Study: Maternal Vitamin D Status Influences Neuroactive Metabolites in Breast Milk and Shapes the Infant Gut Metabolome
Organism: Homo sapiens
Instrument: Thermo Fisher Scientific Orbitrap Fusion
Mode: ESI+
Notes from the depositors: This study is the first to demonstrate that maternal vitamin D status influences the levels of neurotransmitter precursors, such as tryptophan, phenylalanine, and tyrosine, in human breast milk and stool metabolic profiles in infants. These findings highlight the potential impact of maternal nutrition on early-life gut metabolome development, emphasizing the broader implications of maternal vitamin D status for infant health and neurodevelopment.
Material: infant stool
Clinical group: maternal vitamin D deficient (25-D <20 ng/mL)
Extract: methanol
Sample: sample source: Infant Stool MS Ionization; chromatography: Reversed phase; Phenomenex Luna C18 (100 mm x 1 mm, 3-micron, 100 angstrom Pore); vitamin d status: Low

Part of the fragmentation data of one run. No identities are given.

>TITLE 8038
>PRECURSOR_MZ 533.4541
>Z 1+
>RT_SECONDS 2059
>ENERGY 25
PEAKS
131.9738[14%]
150.9328[24%]
152.8708[13%]
202.0777[43%]
202.0935[15%]
267.7359[16%]
354.9102[13%]
452.8528[12%]
533.4553[100%]

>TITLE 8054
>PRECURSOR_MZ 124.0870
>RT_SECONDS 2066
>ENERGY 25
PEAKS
52.1261[12%]
53.8831[9%]
69.5187[10%]
72.2122[10%]
74.4258[10%]
79.4555[11%]
80.8689[10%]
85.3496[10%]
86.8243[10%]
87.0806[10%]
93.8107[11%]
124.0868[100%]

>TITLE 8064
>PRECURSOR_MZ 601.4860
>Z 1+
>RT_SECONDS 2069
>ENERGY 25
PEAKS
98.8650[1%]
142.1858[1%]
197.0116[5%]
198.9909[3%]
202.0777[4%]
205.9711[1%]
213.0067[6%]
214.9857[8%]
229.0014[25%]
230.0026[2%]
267.0900[3%]
281.0890[1%]
281.1057[5%]
281.8110[1%]
283.0849[2%]
291.0554[1%]
297.0998[3%]
299.0798[1%]
436.0289[1%]
439.9950[1%]
601.4855[100%]

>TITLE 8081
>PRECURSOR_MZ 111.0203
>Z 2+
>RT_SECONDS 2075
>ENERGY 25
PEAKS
57.2985[23%]
62.2437[25%]
68.3339[23%]
69.0448[33%]
81.9789[26%]
91.0566[24%]
94.4972[24%]
97.0096[100%]
106.0147[31%]
114.7995[21%]
115.9641[66%]
125.4164[23%]
133.9745[28%]
141.0270[24%]
141.8985[24%]
148.6510[25%]
171.8368[24%]
173.5473[39%]
198.5996[25%]
202.0777[71%]

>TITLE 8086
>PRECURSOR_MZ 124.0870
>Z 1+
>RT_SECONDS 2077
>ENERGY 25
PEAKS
53.7437[9%]
65.5117[9%]
94.2491[10%]
124.0868[100%]

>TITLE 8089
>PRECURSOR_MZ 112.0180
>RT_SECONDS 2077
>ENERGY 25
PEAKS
59.9828[33%]
97.0094[100%]
98.0073[60%]
106.0828[30%]
108.0319[25%]

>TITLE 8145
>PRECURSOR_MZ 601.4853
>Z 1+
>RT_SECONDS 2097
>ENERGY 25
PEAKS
84.1136[6%]
154.9738[6%]
197.0118[22%]
198.9909[13%]
202.0777[17%]
205.7871[7%]
213.0065[36%]
214.9860[30%]
229.0014[100%]
230.0013[12%]
232.9965[22%]
238.0027[12%]
247.0122[43%]
248.9917[8%]
252.0174[18%]
267.0900[30%]
281.1057[51%]
282.1048[6%]
283.0852[23%]
297.1009[18%]
299.0802[15%]
301.0960[6%]
317.0902[11%]
351.1836[7%]
435.2776[14%]
453.1472[7%]

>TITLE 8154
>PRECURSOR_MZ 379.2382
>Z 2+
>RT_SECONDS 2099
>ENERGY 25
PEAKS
87.9655[4%]
98.8386[4%]
113.8733[5%]
119.0230[6%]
121.6558[4%]
150.9293[5%]
150.9408[10%]
150.9495[5%]
150.9621[6%]
162.4501[6%]
165.7058[6%]
166.7378[7%]
173.5467[7%]
182.8738[6%]
202.0777[21%]
203.0228[33%]
208.9574[7%]
272.4800[7%]
297.1374[21%]
301.2573[7%]
315.1483[100%]
316.1524[10%]
333.1592[16%]
338.1660[7%]
346.2212[8%]
518.9443[8%]
617.6484[8%]
726.8177[7%]

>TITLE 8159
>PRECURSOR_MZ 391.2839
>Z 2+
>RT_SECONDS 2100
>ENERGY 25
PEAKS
149.0232[100%]
150.0266[8%]
167.0338[24%]
173.5478[7%]
202.0777[6%]
248.8691[2%]
279.1595[5%]
318.9937[3%]
329.2261[27%]
329.7270[36%]
330.2273[5%]
338.2315[43%]
338.7327[39%]
339.2318[8%]
339.7321[4%]
347.2374[8%]
347.7391[3%]
349.7393[24%]
350.2405[35%]
350.7404[10%]
351.2390[5%]
359.2438[4%]
370.2525[7%]
370.7557[3%]
371.2542[3%]
610.3157[3%]
684.7152[3%]
686.7218[2%]

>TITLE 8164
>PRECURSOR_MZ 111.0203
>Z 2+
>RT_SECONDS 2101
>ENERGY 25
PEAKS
69.0447[3%]
84.0030[3%]
86.5056[5%]
87.0073[2%]
88.0042[15%]
88.5032[22%]
90.5069[3%]
97.0094[100%]
97.5083[6%]
97.5114[3%]
98.0134[3%]
98.5152[3%]
99.5121[36%]
100.0110[17%]
106.0148[21%]
108.5175[53%]
109.0191[3%]
111.0202[23%]
112.9667[3%]
115.9639[44%]
116.9617[5%]
116.9717[16%]
131.5334[2%]
133.9746[26%]
134.9724[6%]
138.9800[6%]
139.9878[6%]
156.9905[10%]

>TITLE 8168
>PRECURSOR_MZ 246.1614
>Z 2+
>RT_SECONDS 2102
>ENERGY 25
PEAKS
77.7790[23%]
79.8793[24%]
83.5993[26%]
83.8629[23%]
91.5589[22%]
106.6540[25%]
114.8430[21%]
124.0870[100%]
135.9701[27%]
147.0866[21%]
160.2608[22%]
173.5437[46%]
181.9756[34%]
202.0777[62%]
293.8823[22%]
327.7319[27%]
330.5218[22%]
354.3409[22%]
364.1281[24%]

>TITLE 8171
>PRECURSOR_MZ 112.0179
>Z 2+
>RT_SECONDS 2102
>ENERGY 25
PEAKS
57.9349[2%]
78.9990[3%]
79.4979[10%]
79.9967[4%]
88.0042[100%]
88.5032[47%]
89.0020[70%]
90.5070[6%]
91.0058[2%]
91.5046[4%]
97.0095[28%]
98.0072[18%]
98.9613[2%]
99.5122[30%]
100.0110[11%]
100.5099[23%]
108.5175[3%]
112.0180[3%]
115.9640[48%]
116.9618[11%]
116.9718[14%]
117.9594[28%]
118.9673[8%]
133.9746[20%]
134.9724[4%]
135.9700[13%]
138.9799[4%]
140.9754[2%]

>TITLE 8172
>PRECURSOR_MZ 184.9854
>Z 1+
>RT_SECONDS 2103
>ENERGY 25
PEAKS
58.9428[4%]
60.9577[3%]
61.9279[6%]
84.9597[6%]
98.0600[4%]
98.9612[7%]
99.9691[7%]
100.9569[2%]
101.9842[2%]
102.9543[9%]
115.9641[3%]
116.9718[48%]
117.9796[100%]
118.9672[16%]
119.9675[7%]
119.9751[3%]
120.9648[58%]
139.9878[9%]
140.9956[5%]
141.9833[12%]
142.9833[3%]
143.9588[5%]
143.9808[19%]
161.9695[18%]

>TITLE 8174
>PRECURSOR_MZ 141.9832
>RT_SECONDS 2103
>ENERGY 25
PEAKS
55.0544[3%]
56.9650[6%]
59.9303[28%]
79.0178[3%]
88.0232[21%]
97.0285[6%]
101.0600[3%]
102.9563[3%]
111.0392[5%]
116.9718[12%]
118.9672[100%]
129.0596[2%]
141.9832[25%]

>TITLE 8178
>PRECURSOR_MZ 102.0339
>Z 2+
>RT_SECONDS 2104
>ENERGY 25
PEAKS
56.9648[79%]
58.5046[25%]
60.0444[87%]
61.0285[4%]
61.0397[8%]
61.0413[2%]
61.0478[6%]
67.5099[63%]
70.0126[37%]
74.0602[4%]
76.5152[18%]
79.0179[100%]
79.5196[5%]
81.5206[5%]
85.0285[4%]
88.0232[27%]
90.5259[13%]
99.5312[4%]
173.5437[2%]
202.0777[3%]

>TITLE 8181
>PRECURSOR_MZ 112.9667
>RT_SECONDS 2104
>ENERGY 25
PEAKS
59.9303[5%]
70.0288[3%]
71.9402[4%]
89.0020[13%]
95.0605[6%]
98.0072[100%]
99.0060[28%]
107.0125[27%]
108.0114[8%]
110.0167[5%]

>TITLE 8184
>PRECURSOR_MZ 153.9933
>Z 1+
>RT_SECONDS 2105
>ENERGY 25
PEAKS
59.9304[2%]
71.9402[39%]
89.0020[13%]
89.9508[9%]
90.0007[3%]
98.0072[100%]
99.0059[25%]
101.0112[6%]
107.0125[26%]
108.0113[7%]
110.0164[11%]
112.0179[62%]
112.9667[33%]
113.0167[13%]
113.0346[5%]
117.9594[30%]
118.9672[9%]
119.9569[5%]
121.0231[6%]
130.9773[13%]
135.9700[23%]
137.9675[6%]
140.9753[8%]
141.9831[5%]
153.9934[5%]

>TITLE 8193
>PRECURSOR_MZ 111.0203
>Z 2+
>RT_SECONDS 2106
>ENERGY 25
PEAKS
53.7892[3%]
79.9968[6%]
80.9954[4%]
88.5033[4%]
89.0020[100%]
89.5038[5%]
90.0008[25%]
96.0080[3%]
98.0072[27%]
99.0060[8%]
100.5099[31%]
101.0116[4%]
101.5085[8%]
113.0344[10%]
113.1071[3%]
117.9594[46%]
118.9672[18%]
119.9570[10%]
120.9648[3%]
121.9661[6%]
135.9700[22%]
137.9677[5%]
140.9754[4%]
150.9317[3%]
165.2927[3%]
173.5452[3%]
189.4424[2%]
202.0777[6%]

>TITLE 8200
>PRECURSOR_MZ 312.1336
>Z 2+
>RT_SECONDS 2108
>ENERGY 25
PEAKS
80.5344[30%]
87.1283[27%]
91.0541[100%]
91.4779[25%]
96.7554[26%]
96.9381[29%]
97.8600[27%]
105.4842[27%]
149.0231[63%]
160.5220[28%]
165.6463[29%]
173.5456[81%]
197.3214[29%]
202.0777[73%]
205.0807[27%]
223.0741[25%]
253.7656[26%]
337.4023[32%]

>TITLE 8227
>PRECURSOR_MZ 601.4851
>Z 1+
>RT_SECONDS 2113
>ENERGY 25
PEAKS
91.9557[3%]
148.9672[3%]
150.8887[3%]
150.9320[3%]
150.9383[3%]
152.9416[3%]
197.0117[5%]
202.0777[8%]
210.9902[4%]
213.0067[12%]
214.9859[16%]
229.0013[26%]
230.0017[5%]
242.9040[3%]
247.0114[3%]
267.0905[6%]
281.1057[7%]
283.0852[6%]
289.2096[3%]
297.0996[3%]
299.0800[3%]
367.1991[2%]
423.1350[3%]
439.3961[3%]
440.1051[3%]
601.4856[100%]

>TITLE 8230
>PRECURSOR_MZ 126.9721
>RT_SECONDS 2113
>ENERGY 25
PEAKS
51.0343[99%]
53.0745[100%]
80.9775[89%]

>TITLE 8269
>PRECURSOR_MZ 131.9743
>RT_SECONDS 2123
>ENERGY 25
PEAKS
78.9990[5%]
86.0965[5%]
88.0042[100%]
89.0020[33%]
97.0095[23%]
98.0073[7%]
100.0139[3%]
111.0203[5%]
113.9637[2%]
115.9640[38%]
116.9718[10%]
117.9595[13%]
118.9673[3%]

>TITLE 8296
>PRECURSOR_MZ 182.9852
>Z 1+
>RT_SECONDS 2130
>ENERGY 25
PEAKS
56.9422[6%]
59.9303[4%]
72.9372[7%]
90.9477[6%]
97.9688[2%]
100.9567[5%]
112.9667[2%]
113.9636[100%]
116.9718[5%]
118.9673[46%]
126.9720[6%]
131.9742[21%]
140.9512[3%]
141.9585[22%]
141.9832[17%]
144.9827[2%]
154.9902[4%]
159.9692[12%]

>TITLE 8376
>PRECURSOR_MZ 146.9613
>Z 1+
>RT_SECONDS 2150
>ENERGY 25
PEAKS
65.0387[66%]
84.0443[100%]
96.8730[42%]
97.0074[71%]
101.9699[49%]
121.0284[93%]
121.0398[67%]
136.9124[45%]

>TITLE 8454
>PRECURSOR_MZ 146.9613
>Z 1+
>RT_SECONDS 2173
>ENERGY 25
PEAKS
55.0862[42%]
79.8716[40%]
84.0443[73%]
94.9787[35%]
97.0078[100%]
107.9507[44%]
111.9987[40%]
120.0238[41%]
121.0284[93%]
121.0397[54%]

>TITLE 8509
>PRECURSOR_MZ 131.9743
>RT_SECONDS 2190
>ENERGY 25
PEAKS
72.9372[3%]
78.9989[2%]
86.0964[26%]
87.0041[3%]
88.0042[12%]
89.0021[4%]
90.9476[3%]
96.0094[2%]
97.0094[100%]
98.0072[33%]
99.0132[2%]
106.0147[23%]
107.0125[8%]
109.0191[2%]
111.0201[14%]
112.0179[4%]
113.9636[4%]
115.9639[33%]
116.9717[11%]
117.9594[9%]
118.9672[4%]
131.9742[3%]

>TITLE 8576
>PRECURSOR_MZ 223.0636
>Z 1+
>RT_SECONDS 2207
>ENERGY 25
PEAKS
56.0203[3%]
56.9423[4%]
84.8637[4%]
90.9478[6%]
110.0601[4%]
113.9636[100%]
114.9481[6%]
131.9742[24%]
132.9587[13%]
137.9641[8%]
141.9584[63%]
149.0233[5%]
155.9747[20%]
156.9825[11%]
159.9691[35%]
177.9563[16%]
182.9616[3%]
194.1178[4%]
200.9723[20%]
202.0777[10%]
206.0825[3%]
209.0112[4%]
223.0638[12%]

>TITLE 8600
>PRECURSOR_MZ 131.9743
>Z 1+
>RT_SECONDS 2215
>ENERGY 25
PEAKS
72.9371[7%]
86.0964[50%]
87.0040[3%]
88.0043[9%]
89.0021[4%]
90.9477[9%]
97.0095[100%]
98.0072[34%]
106.0148[28%]
107.0125[8%]
111.0201[7%]
113.9635[9%]
115.9640[33%]
116.9718[14%]
117.9594[9%]
118.9673[4%]
131.9742[5%]

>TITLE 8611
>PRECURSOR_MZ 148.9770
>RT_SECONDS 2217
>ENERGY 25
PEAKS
65.0386[73%]
93.0701[42%]
97.0075[62%]
107.9503[41%]
121.0285[72%]
121.0393[51%]
125.9609[61%]
148.9767[100%]

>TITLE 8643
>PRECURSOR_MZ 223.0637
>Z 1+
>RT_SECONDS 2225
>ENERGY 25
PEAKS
73.0286[5%]
88.8734[4%]
110.0601[11%]
113.9637[100%]
131.9743[23%]
132.0303[4%]
132.9587[10%]
137.9642[8%]
138.0551[5%]
141.9586[65%]
145.9633[4%]
149.0229[10%]
155.9746[21%]
156.9825[12%]
159.9692[36%]
177.9561[12%]
186.8870[5%]
194.1174[6%]
200.9723[25%]
202.0777[11%]
209.0118[4%]
211.2605[4%]
223.0637[23%]

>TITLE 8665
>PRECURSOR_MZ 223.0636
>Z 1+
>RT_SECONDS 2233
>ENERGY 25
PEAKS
66.9567[4%]
90.9480[4%]
94.1067[4%]
110.0602[5%]
111.9684[5%]
112.9671[4%]
113.9637[100%]
120.0359[4%]
131.9743[27%]
132.9589[10%]
137.9642[10%]
138.0551[7%]
139.9629[5%]
140.9616[4%]
141.9585[78%]
148.1118[5%]
149.0230[7%]
150.9550[4%]
155.9748[26%]
156.9823[11%]
159.9691[38%]
177.9562[19%]
182.9618[4%]
182.9848[4%]
200.9723[21%]
202.0777[11%]
209.0117[4%]
223.0636[22%]

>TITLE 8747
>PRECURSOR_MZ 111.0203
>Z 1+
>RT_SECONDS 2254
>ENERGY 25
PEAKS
72.9371[10%]
77.9988[27%]
87.0040[100%]
88.0043[36%]
90.9477[15%]
96.0093[4%]
97.0095[10%]
99.9480[3%]
108.9583[7%]

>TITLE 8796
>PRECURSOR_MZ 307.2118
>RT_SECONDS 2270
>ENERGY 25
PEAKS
70.9283[7%]
94.0269[8%]
95.0546[7%]
150.9297[11%]
150.9360[9%]
153.0035[27%]
155.0188[17%]
171.0138[100%]
202.0777[22%]
221.1023[18%]
226.0707[7%]
239.1131[43%]
246.8920[7%]
289.2012[17%]
307.2118[45%]

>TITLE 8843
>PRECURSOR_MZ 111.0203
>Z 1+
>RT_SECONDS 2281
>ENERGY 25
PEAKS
72.9372[9%]
77.9988[27%]
87.0040[100%]
88.0042[41%]
90.9477[14%]
96.0093[6%]
97.0095[10%]
108.9582[6%]

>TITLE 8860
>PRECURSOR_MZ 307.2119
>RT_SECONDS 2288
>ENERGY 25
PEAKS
104.9357[6%]
110.9653[6%]
142.9701[6%]
150.8861[6%]
150.9343[10%]
153.0035[35%]
155.0190[20%]
171.0139[100%]
172.0133[6%]
177.1643[6%]
202.0777[18%]
221.1022[19%]
223.1180[9%]
232.2779[6%]
239.1131[36%]
254.1026[7%]
254.2140[8%]
289.2012[17%]
307.2122[40%]

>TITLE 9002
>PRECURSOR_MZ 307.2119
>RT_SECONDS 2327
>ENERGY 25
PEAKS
131.1469[6%]
150.9360[8%]
153.0032[36%]
155.0189[24%]
171.0139[100%]
202.0777[17%]
206.0284[7%]
214.9961[6%]
221.1023[22%]
223.1178[12%]
239.1129[43%]
289.2018[24%]
307.2121[39%]
